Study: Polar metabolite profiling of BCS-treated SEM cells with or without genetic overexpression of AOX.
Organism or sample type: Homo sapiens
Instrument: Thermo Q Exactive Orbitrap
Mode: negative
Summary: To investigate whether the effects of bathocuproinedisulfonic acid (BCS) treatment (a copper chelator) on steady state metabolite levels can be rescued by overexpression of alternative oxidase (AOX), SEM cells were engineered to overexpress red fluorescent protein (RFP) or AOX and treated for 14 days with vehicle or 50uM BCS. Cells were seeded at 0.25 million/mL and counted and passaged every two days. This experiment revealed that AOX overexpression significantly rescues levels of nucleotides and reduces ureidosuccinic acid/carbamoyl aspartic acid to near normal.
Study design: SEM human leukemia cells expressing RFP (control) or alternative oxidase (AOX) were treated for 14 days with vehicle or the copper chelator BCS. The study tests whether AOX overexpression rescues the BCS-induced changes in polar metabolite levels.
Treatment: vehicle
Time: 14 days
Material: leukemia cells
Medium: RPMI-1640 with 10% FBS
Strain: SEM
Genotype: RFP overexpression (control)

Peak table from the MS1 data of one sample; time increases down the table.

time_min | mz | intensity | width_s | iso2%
18.14 | 271.937 | 1.3e5 | 4 | -
18.14 | 684.111 | 1.2e5 | 13 | -
18.14 | 697.108 | 1.2e5 | 7 | -
18.14 | 294.769 | 1.2e5 | 22 | -
18.14 | 399.884 | 1.1e5 | 15 | -
18.14 | 369.385 | 1.0e5 | 13 | -
18.14 | 352.945 | 9.5e4 | 15 | -
18.14 | 359.892 | 8.3e4 | 10 | -
18.16 | 400.813 | 2.2e5 | 8 | -
18.16 | 228.950 | 1.2e5 | 26 | -
18.16 | 203.986 | 3.7e5 | 29 | -
18.16 | 228.941 | 3.4e5 | 31 | -
18.16 | 767.750 | 2.8e5 | 18 | -
18.16 | 163.994 | 1.6e5 | 18 | -
18.16 | 403.878 | 1.6e5 | 20 | -
18.16 | 449.861 | 1.3e5 | 22 | -
18.16 | 402.372 | 1.2e5 | 11 | -
18.16 | 699.776 | 1.2e5 | 15 | -
18.16 | 122.931 | 1.1e5 | 16 | -
18.16 | 335.398 | 1.1e5 | 5 | -
18.16 | 412.886 | 1.0e5 | 16 | -
18.16 | 250.145 | 1.0e5 | 6 | -
18.16 | 590.815 | 8.4e4 | 9 | -
18.16 | 386.881 | 6.6e4 | 4 | -
18.18 | 400.825 | 1.8e5 | 10 | -
18.18 | 440.810 | 9.1e4 | 6 | -
18.19 | 144.975 | 1.5e6 | 32 | -
18.19 | 189.943 | 9.5e5 | 31 | -
18.19 | 123.971 | 4.0e5 | 35 | -
18.19 | 124.001 | 3.8e5 | 26 | -
18.19 | 188.931 | 2.5e5 | 15 | -
18.19 | 122.963 | 2.2e5 | 4 | -
18.19 | 311.938 | 1.7e5 | 5 | -
18.19 | 162.905 | 1.6e5 | 16 | -
18.19 | 141.017 | 9.2e4 | 7 | -
18.19 | 500.815 | 6.4e4 | 19 | -
18.21 | 162.967 | 4.3e5 | 18 | -
18.21 | 228.922 | 4.2e5 | 15 | -
18.21 | 168.962 | 1.9e5 | 31 | -
18.21 | 138.999 | 1.3e5 | 19 | -
18.21 | 136.983 | 1.2e5 | 7 | -
18.21 | 277.144 | 1.0e5 | 6 | -
18.21 | 439.862 | 9.6e4 | 16 | -
18.21 | 697.441 | 7.4e4 | 9 | -
18.21 | 225.968 | 7.0e4 | 9 | -
18.24 | 127.003 | 1.1e5 | 6 | -
18.24 | 112.988 | 7.5e4 | 9 | -
18.24 | 527.830 | 6.8e4 | 6 | -
18.26 | 228.916 | 1.6e5 | 13 | -
18.26 | 102.990 | 1.1e5 | 18 | -
18.26 | 123.003 | 9.2e4 | 12 | -
18.26 | 478.857 | 8.6e4 | 16 | -
18.26 | 282.940 | 7.8e4 | 6 | -
18.26 | 348.911 | 7.6e4 | 6 | -
18.29 | 154.947 | 1.3e5 | 12 | -
18.29 | 71.014 | 1.3e5 | 10 | -
18.29 | 188.928 | 1.1e5 | 10 | -
18.29 | 909.036 | 1.1e5 | 7 | -
18.29 | 191.950 | 9.9e4 | 7 | -
18.29 | 189.007 | 9.2e4 | 9 | -
18.29 | 374.888 | 7.5e4 | 6 | -
18.29 | 249.170 | 6.5e4 | 7 | -
18.31 | 115.003 | 9.2e4 | 7 | -
18.31 | 123.005 | 8.0e4 | 13 | -
18.31 | 118.041 | 7.8e4 | 7 | -
18.31 | 189.010 | 6.8e4 | 9 | -
18.31 | 683.777 | 6.7e4 | 4 | -
18.33 | 372.894 | 1.4e5 | 38 | -
18.33 | 101.989 | 1.0e5 | 15 | -
18.33 | 222.915 | 6.6e4 | 13 | -
18.36 | 200.957 | 8.6e4 | 16 | -
18.36 | 409.856 | 8.0e4 | 9 | -
18.36 | 386.881 | 6.5e4 | 7 | -
18.38 | 640.782 | 1.6e5 | 9 | -
18.38 | 746.747 | 1.6e5 | 9 | -
18.38 | 779.733 | 1.5e5 | 6 | -
18.38 | 567.801 | 1.4e5 | 9 | -
18.38 | 266.929 | 1.4e5 | 21 | -
18.38 | 799.730 | 1.4e5 | 12 | -
18.38 | 852.715 | 1.3e5 | 9 | -
18.38 | 122.963 | 1.3e5 | 9 | -
18.38 | 832.714 | 9.9e4 | 9 | -
18.38 | 587.798 | 7.8e4 | 12 | -
18.38 | 885.698 | 7.5e4 | 6 | -
18.38 | 843.387 | 7.2e4 | 7 | -
18.40 | 693.765 | 1.7e5 | 8 | -
18.40 | 673.769 | 1.5e5 | 7 | -
18.41 | 408.855 | 5.9e5 | 10 | -
18.41 | 355.873 | 5.0e5 | 9 | -
18.41 | 562.800 | 4.3e5 | 9 | -
18.41 | 375.869 | 3.9e5 | 9 | -
18.41 | 840.705 | 3.2e5 | 9 | -
18.41 | 620.785 | 1.9e5 | 6 | -
18.41 | 668.764 | 1.6e5 | 9 | -
18.41 | 726.750 | 1.5e5 | 9 | -
18.41 | 418.839 | 1.1e5 | 9 | -
18.41 | 461.837 | 6.8e4 | 9 | -
18.43 | 522.805 | 6.4e5 | 9 | 10
18.43 | 456.834 | 1.1e6 | 9 | -
18.43 | 628.773 | 4.2e5 | 9 | -
